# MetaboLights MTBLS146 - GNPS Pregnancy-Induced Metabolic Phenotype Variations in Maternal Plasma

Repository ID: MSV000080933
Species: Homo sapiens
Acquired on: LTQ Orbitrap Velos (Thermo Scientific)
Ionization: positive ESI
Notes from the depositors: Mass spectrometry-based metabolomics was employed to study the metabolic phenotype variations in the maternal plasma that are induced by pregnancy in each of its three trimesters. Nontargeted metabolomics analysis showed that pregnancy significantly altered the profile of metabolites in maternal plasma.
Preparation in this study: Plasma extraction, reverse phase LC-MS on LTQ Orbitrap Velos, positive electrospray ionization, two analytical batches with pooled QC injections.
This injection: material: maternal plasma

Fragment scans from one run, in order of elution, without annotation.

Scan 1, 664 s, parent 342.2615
163.1912  18
181.1821  25
283.2963  100
310.3417  3

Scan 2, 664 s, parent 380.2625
138.9921  7
153.0154  5
167.0282  20
181.0265  10
209.1018  21
210.0592  100
279.2148  18
280.2080  26

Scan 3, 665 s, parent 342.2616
163.1544  16
181.1295  24
283.2842  100
310.3431  5

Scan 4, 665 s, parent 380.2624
138.9988  6
153.0208  6
167.0280  18
181.0467  9
209.1011  21
210.0829  100
279.2140  14
280.1960  21

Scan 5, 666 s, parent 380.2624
139.0356  6
153.0508  5
167.0476  17
181.0512  9
209.0963  21
210.0710  100
279.2184  14
280.2347  21

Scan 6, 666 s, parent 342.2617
157.1026  3
163.1365  17
181.1371  26
283.2436  100
310.3151  4
324.1573  3

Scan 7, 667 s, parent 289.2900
88.1222  28
106.0883  100
107.0847  8
270.3130  26
271.3297  9

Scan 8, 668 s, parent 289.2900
88.1224  26
89.1118  3
106.1436  100
107.1315  9

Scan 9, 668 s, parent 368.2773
121.1167  5
123.1321  11
133.1237  14
137.0878  4
144.1172  6
147.1299  12
151.1756  3
157.0554  13
163.1241  7
165.1671  8
189.1518  100
207.1826  42
227.2273  3
239.1320  4
253.2271  5
309.3346  19
350.1987  3

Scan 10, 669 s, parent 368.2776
109.1467  7
119.1244  9
123.1098  10
133.1180  17
137.1361  4
147.1207  11
151.1344  4
157.0549  12
161.1423  6
163.1355  7
165.1450  8
189.1235  100
207.1816  46
227.1530  3
309.2884  20
350.2863  4
351.3566  4

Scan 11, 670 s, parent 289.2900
88.1418  14
102.1865  8
106.1320  28
244.3627  6
270.3837  100
271.3613  14

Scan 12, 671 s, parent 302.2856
103.1017  4
104.1035  13
131.1126  6
132.1180  40
141.1560  4
150.1234  4
155.1461  5
158.1670  3
173.1548  15
183.1585  23
201.1436  100
202.1473  39
219.1880  4
220.2064  4
228.2562  9
246.2850  17
285.2061  51

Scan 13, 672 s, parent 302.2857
103.1200  7
104.0963  16
115.0999  4
131.1454  11
132.1116  54
141.1176  3
150.1212  4
155.1465  5
158.1835  7
173.1371  14
176.1563  5
183.1862  21
201.1978  100
202.1699  39
219.1639  4
220.2157  4
228.2548  10
246.2996  17
285.2326  28

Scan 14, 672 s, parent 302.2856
90.0871  3
103.0994  8
104.0721  23
115.0868  5
131.1207  17
132.0910  70
150.1056  6
155.1343  4
158.1463  11
159.1974  3
173.1388  13
176.1489  7
183.1562  22
201.1313  100
202.1458  45
219.1477  3
220.1569  4
228.2234  10
246.2623  17
285.2335  19

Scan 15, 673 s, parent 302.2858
90.0337  3
103.0627  11
104.0787  33
115.0860  3
131.0799  22
132.1055  89
141.0642  5
150.0967  7
155.1289  6
158.1452  15
170.2149  4
173.1605  17
176.1448  9
183.1235  23
201.1290  100
202.1345  46
219.1943  4
220.2624  5
228.2310  10
246.2685  20
285.2586  16

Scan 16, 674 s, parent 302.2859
90.0854  3
103.1087  12
104.1002  31
131.1230  25
132.1003  90
141.1143  3
150.1096  10
155.1191  4
158.1517  15
173.1422  13
176.1569  11
183.1629  22
201.1636  100
202.1671  43
220.2130  5
228.2217  9
246.2773  17
285.2905  13

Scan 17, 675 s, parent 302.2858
90.0680  4
103.1158  13
104.0779  32
115.0982  4
131.1277  23
132.0992  97
141.0846  4
150.0739  8
155.1721  5
158.1517  16
173.1285  12
176.1882  12
183.1401  22
201.1468  100
202.1236  42
219.0911  3
220.2023  4
228.2407  9
246.2524  18
285.2763  16

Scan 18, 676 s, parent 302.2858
90.0926  4
103.0813  11
104.0773  30
115.1157  3
131.1087  23
132.0865  89
141.0928  4
150.0871  9
155.1160  5
158.1579  14
173.1463  12
176.1520  10
183.1292  21
201.1591  100
202.1588  42
220.2633  4
228.2176  9
246.2666  17
258.2682  3
285.2736  16

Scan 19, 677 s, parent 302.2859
104.1314  35
115.0952  3
132.1379  92
141.1747  4
150.1301  10
155.1460  6
158.2038  15
159.1786  3
173.1828  15
176.1777  11
183.1847  23
201.2148  100
202.2203  44
285.3150  14

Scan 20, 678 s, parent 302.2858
90.0996  4
103.1197  13
115.1168  4
131.1520  21
132.1164  98
141.1350  5
150.1135  9
155.1342  5
158.1755  16
159.1673  4
173.2028  14
176.1766  12
183.1699  22
201.1762  100
202.1765  43
219.1764  3
220.2147  4
228.2524  9
246.2819  17
285.2933  14

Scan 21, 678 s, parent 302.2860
90.0807  4
103.1086  13
104.0871  31
115.0610  3
131.1043  23
132.1051  100
141.0869  5
150.1109  8
155.1075  5
158.1594  15
159.1311  4
173.1215  13
176.1305  11
183.1593  19
201.1544  98
202.1544  43
219.1541  3
220.2035  6
228.2252  9
246.2432  17
258.3147  4
284.3398  7
285.2611  12

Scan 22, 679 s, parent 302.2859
90.0568  4
103.1152  14
104.0777  38
131.1171  26
132.0970  99
141.0787  4
150.1342  10
155.1192  6
158.1466  18
159.1524  3
173.1018  14
176.1407  12
183.1302  24
201.1546  100
202.1421  47
219.1239  4
220.1899  5
228.2404  9
246.2347  17
258.2064  3
284.3546  7
285.2325  8

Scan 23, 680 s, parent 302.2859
103.1084  13
104.1044  33
115.0953  4
116.1322  3
131.1340  25
132.1292  100
141.1010  4
150.1183  8
155.1140  3
158.1306  18
159.1879  3
173.2199  11
176.1441  12
183.1655  19
201.1618  85
202.1656  40
219.1670  3
220.1947  4
228.2320  7
246.2758  15
284.3275  6
285.2916  6

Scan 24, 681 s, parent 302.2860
103.1120  13
104.0984  29
131.1213  28
132.1191  100
141.1282  3
150.1291  8
155.1499  4
158.1901  17
159.1796  3
173.1605  10
176.2135  12
183.1957  17
201.1812  79
202.1549  36
220.2473  4
228.2521  7
246.2852  13
258.2892  4

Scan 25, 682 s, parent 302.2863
90.0854  3
103.1206  14
104.1066  35
122.1589  4
131.1188  24
132.1242  100
150.1371  7
155.1876  6
158.1429  16
173.1638  9
176.1735  13
183.1941  21
201.1585  81
202.1436  35
219.0792  4
220.2610  4
228.2639  7
240.2556  5
246.2837  14
258.2541  6
285.3218  5

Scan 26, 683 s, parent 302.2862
103.0868  15
104.1149  35
131.1243  26
132.1002  100
141.1670  3
150.1096  8
155.1513  5
158.1598  17
159.0770  3
170.2080  4
173.1563  13
176.1161  12
183.1577  21
201.1342  96
202.1508  45
214.2138  5
219.2079  4
220.1838  4
228.2402  10
240.2870  6
246.2535  19
257.1909  3
258.2179  9
259.1751  3
270.1754  3
284.3447  24
285.2895  6

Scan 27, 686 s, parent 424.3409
139.1635  6
144.1311  12
147.1327  23
149.1797  15
151.1022  9
153.1755  6
157.0531  17
161.1693  28
163.1518  20
165.1472  21
167.1551  8
175.1668  34
179.1617  23
181.1732  8
189.1835  30
193.1371  15
203.2126  11
207.1939  14
221.2145  7
227.2677  8
239.2030  8
241.2384  13
245.3011  100
253.2151  12
255.2343  17
263.3176  64
267.2511  12
269.2651  24
281.2164  16
283.2929  23
295.2360  15
297.2385  7
309.3209  15
365.3721  21
392.4053  8
406.3586  12

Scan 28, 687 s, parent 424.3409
133.1202  14
135.1447  13
147.1360  24
149.1228  20
153.1400  7
157.0555  17
161.1668  28
163.1578  18
165.1417  20
167.1166  11
175.1411  31
177.2045  7
179.1636  24
181.1763  12
189.1809  29
193.1579  16
203.1684  11
207.1792  15
219.2098  7
221.2198  7
227.1677  9
239.2858  7
241.1707  12
245.2860  100
253.2012  12
255.2003  19
263.2995  60
267.1982  13
269.2302  22
281.2503  15
283.2613  20
295.2490  17
309.2908  17
365.3591  31
392.4052  13
406.4167  15

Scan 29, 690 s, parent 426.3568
135.1331  6
149.1549  8
153.1745  6
157.0643  11
163.1767  8
167.1468  7
177.1582  7
181.1882  8
191.2030  5
195.1719  7
199.1389  3
209.2160  6
213.1738  4
227.1945  11
241.2097  15
247.3030  31
255.2297  24
265.3312  51
269.2218  29
283.2769  33
297.2691  33
311.3542  25
325.3215  9
358.4241  6
367.3772  100
408.3713  7

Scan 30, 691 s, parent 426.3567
135.1618  7
139.1655  5
144.1196  4
149.1465  8
153.1344  6
157.0763  12
163.1824  8
177.1898  9
181.1626  9
191.1671  7
195.1728  8
199.1174  3
209.2312  8
213.1469  5
227.1672  10
241.1953  17
246.2840  4
247.3010  35
255.2469  24
269.2206  30
283.2774  37
297.2832  31
311.3161  27
313.3817  4
325.3416  10
367.2960  100
368.0062  4
380.2855  3
408.2837  9

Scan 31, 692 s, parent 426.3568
135.1481  7
139.1189  5
144.1418  4
149.1694  7
153.1554  6
157.0679  13
163.1888  10
167.1523  8
177.1970  8
181.1541  7
191.2180  6
195.1675  8
209.2117  6
213.1557  5
227.1945  9
241.2434  17
255.2676  25
269.2581  27
283.3046  35
297.3263  32
311.3310  27
313.3916  5
325.3561  10
367.3465  100
368.1531  3
394.3701  4
408.3381  9

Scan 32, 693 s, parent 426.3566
139.1158  4
144.1194  5
153.1505  6
157.0611  13
163.1438  8
167.1736  8
177.1626  7
181.1528  7
191.1766  6
195.1568  6
209.2407  6
213.1596  4
227.1716  10
241.1591  15
247.3067  32
255.2339  24
265.3206  52
269.2565  27
283.2824  38
297.3002  31
311.3168  27
325.3667  11
358.4396  16
367.3408  100
394.4367  4
399.0593  4
408.3588  10

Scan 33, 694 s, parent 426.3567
135.1578  7
144.1248  4
153.1616  4
157.0724  11
163.1989  7
177.1874  8
181.1582  7
191.1975  6
195.1342  6
209.2303  5
213.1638  6
227.1806  9
241.2112  15
255.2223  23
269.2562  28
283.3128  35
297.3105  29
311.3300  26
325.3658  9
367.3522  100
383.1741  3
394.3566  4
408.3525  10

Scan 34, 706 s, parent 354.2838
103.0977  100
175.1017  89
337.3434  20

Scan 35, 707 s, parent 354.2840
103.1041  100
175.1207  94
337.3471  23

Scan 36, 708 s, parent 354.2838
103.1136  100
175.1212  87
337.3402  22

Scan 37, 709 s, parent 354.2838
103.1270  100
175.1000  89
336.4007  5
337.3079  23

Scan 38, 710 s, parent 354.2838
103.1042  100
175.1016  93
337.3099  23

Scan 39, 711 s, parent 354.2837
103.1128  100
175.0965  91
337.3241  24

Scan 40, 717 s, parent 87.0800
55.0126  100
56.9570  15
